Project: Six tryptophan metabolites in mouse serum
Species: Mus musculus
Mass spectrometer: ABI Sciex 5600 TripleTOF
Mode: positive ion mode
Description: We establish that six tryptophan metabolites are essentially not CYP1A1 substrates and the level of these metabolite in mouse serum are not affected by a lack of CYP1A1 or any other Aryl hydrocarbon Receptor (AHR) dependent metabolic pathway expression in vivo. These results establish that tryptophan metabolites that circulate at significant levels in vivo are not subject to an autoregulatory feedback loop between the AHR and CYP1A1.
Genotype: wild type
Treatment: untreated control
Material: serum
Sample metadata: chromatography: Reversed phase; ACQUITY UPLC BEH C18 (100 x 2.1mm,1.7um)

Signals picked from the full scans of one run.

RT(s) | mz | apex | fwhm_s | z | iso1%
920 | 354.2490 | 6.1e2 | 17 | - | -
922 | 463.3052 | 1.7e3 | 14 | - | -
922 | 627.4325 | 1.1e3 | 33 | - | -
922 | 563.3769 | 6.5e2 | 29 | - | -
924 | 395.2156 | 1.7e3 | 19 | - | -
924 | 257.1363 | 1.5e3 | 45 | - | -
924 | 297.2426 | 1.4e3 | 24 | - | -
924 | 454.3039 | 1.2e3 | 33 | - | -
924 | 370.2965 | 1.1e3 | 12 | - | -
924 | 355.2472 | 1.1e3 | 24 | - | -
924 | 266.1740 | 1.0e3 | 14 | - | -
924 | 639.4034 | 1.0e3 | 12 | - | -
924 | 669.4395 | 1.0e3 | 21 | - | -
924 | 369.3516 | 1.0e3 | 48 | - | -
924 | 419.2749 | 1.0e3 | 12 | - | -
924 | 470.3325 | 9.6e2 | 64 | - | -
924 | 367.2133 | 8.9e2 | 19 | - | -
924 | 389.1997 | 7.6e2 | 12 | - | -
924 | 644.4589 | 7.4e2 | 55 | - | -
924 | 339.2214 | 5.6e2 | 19 | - | -
924 | 718.5172 | 3.7e2 | 21 | - | -
927 | 281.2473 | 1.7e3 | 17 | - | -
927 | 377.2094 | 1.7e3 | 17 | - | -
927 | 558.4228 | 1.6e3 | 26 | - | -
927 | 600.4367 | 1.5e3 | 21 | - | -
927 | 228.1965 | 1.5e3 | 62 | - | -
927 | 443.3363 | 1.5e3 | 19 | - | -
927 | 399.2513 | 1.4e3 | 29 | - | -
927 | 583.4109 | 1.3e3 | 29 | - | -
927 | 557.3752 | 1.3e3 | 12 | - | -
927 | 241.2167 | 1.2e3 | 21 | - | -
927 | 299.2586 | 1.2e3 | 21 | - | -
927 | 171.1378 | 1.2e3 | 19 | - | -
927 | 371.3147 | 1.1e3 | 14 | - | -
927 | 541.3937 | 1.1e3 | 52 | - | -
927 | 539.3800 | 1.0e3 | 21 | - | -
927 | 157.1208 | 9.4e2 | 12 | - | -
927 | 351.2132 | 9.0e2 | 12 | - | -
927 | 348.2582 | 8.1e2 | 21 | - | -
927 | 413.2664 | 8.1e2 | 36 | - | -
927 | 327.1778 | 7.1e2 | 17 | - | -
927 | 163.1479 | 5.9e2 | 10 | - | -
927 | 563.4457 | 5.1e2 | 19 | - | -
929 | 623.4552 | 1.7e3 | 21 | - | -
929 | 526.2919 | 1.5e3 | 10 | - | -
929 | 533.3340 | 1.5e3 | 26 | - | -
929 | 282.3741 | 1.4e3 | 12 | - | -
929 | 379.2117 | 1.4e3 | 12 | - | -
929 | 185.1527 | 1.4e3 | 17 | - | -
929 | 385.2083 | 1.3e3 | 14 | - | -
929 | 397.1839 | 1.3e3 | 69 | - | -
929 | 382.2716 | 1.3e3 | 21 | - | -
929 | 209.1904 | 1.2e3 | 14 | - | -
929 | 601.4387 | 1.1e3 | 26 | - | -
929 | 468.3177 | 1.1e3 | 36 | - | -
929 | 344.2278 | 1.0e3 | 14 | - | -
929 | 191.1802 | 8.9e2 | 14 | - | -
929 | 357.1912 | 5.8e2 | 26 | - | -
931 | 570.3872 | 1.7e3 | 24 | - | -
931 | 608.3223 | 1.6e3 | 10 | - | -
931 | 343.1760 | 1.5e3 | 48 | - | -
931 | 498.3539 | 1.4e3 | 21 | - | -
931 | 655.4281 | 1.1e3 | 24 | - | -
931 | 392.2278 | 1.1e3 | 26 | - | -
931 | 445.2765 | 8.4e2 | 24 | - | -
931 | 388.2480 | 7.2e2 | 21 | - | -
934 | 323.2244 | 1.6e3 | 14 | - | -
934 | 395.2651 | 1.6e3 | 50 | - | -
934 | 396.2623 | 1.4e3 | 26 | - | -
934 | 387.2006 | 1.3e3 | 24 | - | -
934 | 299.1475 | 1.3e3 | 24 | - | -
934 | 902.5404 | 1.2e3 | 21 | - | -
934 | 310.1629 | 1.1e3 | 12 | - | -
934 | 319.1607 | 1.0e3 | 38 | - | -
934 | 295.1906 | 1.0e3 | 12 | - | -
934 | 438.3792 | 6.5e2 | 36 | - | -
934 | 495.3179 | 5.7e2 | 26 | - | -
936 | 83.9968 | 1.7e3 | 93 | - | -
936 | 368.2662 | 1.6e3 | 19 | - | -
936 | 616.2648 | 1.5e3 | 17 | - | -
936 | 409.2793 | 1.3e3 | 62 | - | -
936 | 108.0807 | 1.1e3 | 31 | - | -
936 | 383.2789 | 1.1e3 | 31 | - | -
936 | 599.4332 | 1.1e3 | 31 | - | -
936 | 586.4097 | 1.1e3 | 17 | - | -
936 | 427.3100 | 9.8e2 | 19 | - | -
936 | 226.1805 | 7.1e2 | 43 | - | -
939 | 401.2913 | 1.7e3 | 26 | - | -
939 | 699.4850 | 1.4e3 | 29 | - | -
939 | 401.2177 | 1.3e3 | 31 | - | -
939 | 283.1760 | 1.2e3 | 14 | - | -
939 | 359.2038 | 1.2e3 | 17 | - | -
939 | 616.4686 | 1.2e3 | 21 | - | -
939 | 259.2065 | 9.0e2 | 14 | - | -
939 | 377.3230 | 8.3e2 | 21 | - | -
939 | 269.1372 | 7.4e2 | 33 | - | -
939 | 480.2793 | 5.2e2 | 19 | - | -
941 | 523.3637 | 8.5e2 | 17 | - | -
941 | 266.1723 | 8.0e2 | 14 | - | -
941 | 570.2817 | 6.5e2 | 12 | - | -
